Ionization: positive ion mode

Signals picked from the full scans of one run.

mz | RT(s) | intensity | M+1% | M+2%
629.581 | 960 | 1.0e1 | - | -
608.605 | 960 | 4.5e1 | - | -
554.567 | 960 | 3.6e1 | - | -
588.553 | 960 | 3.1e1 | - | -
660.652 | 960 | 3.0e1 | - | -
275.277 | 960 | 2.5e1 | - | -
142.994 | 960 | 1.9e1 | - | -
349.284 | 960 | 1.7e1 | - | -
534.506 | 961 | 2.4e1 | - | -
310.737 | 961 | 1.9e1 | - | -
183.966 | 961 | 9.1e0 | - | -
310.831 | 961 | 4.1e1 | - | -
332.295 | 961 | 3.7e1 | - | -
534.487 | 961 | 2.4e1 | - | -
526.526 | 961 | 2.2e1 | - | -
145.957 | 961 | 2.1e1 | - | -
621.612 | 961 | 1.9e1 | - | -
200.170 | 962 | 3.9e1 | - | -
604.586 | 962 | 3.6e1 | 57 | -
555.560 | 962 | 1.9e1 | - | -
577.527 | 962 | 1.9e1 | - | -
384.346 | 962 | 1.7e1 | - | -
649.645 | 962 | 1.7e1 | - | -
397.287 | 962 | 1.6e1 | - | -
365.101 | 962 | 1.4e1 | - | -
538.536 | 962 | 4.4e1 | - | -
580.586 | 962 | 4.3e1 | - | -
608.620 | 962 | 3.7e1 | - | -
621.628 | 962 | 2.9e1 | - | -
311.425 | 962 | 2.7e1 | - | -
567.564 | 962 | 2.6e1 | - | -
496.487 | 962 | 1.8e1 | - | -
581.575 | 962 | 1.8e1 | - | -
183.134 | 962 | 1.3e1 | - | -
706.718 | 962 | 9.1e0 | - | -
519.462 | 962 | 8.9e0 | - | -
222.146 | 963 | 5.7e1 | - | -
568.581 | 963 | 5.0e1 | - | -
644.606 | 963 | 2.0e1 | - | -
642.595 | 963 | 2.0e1 | - | -
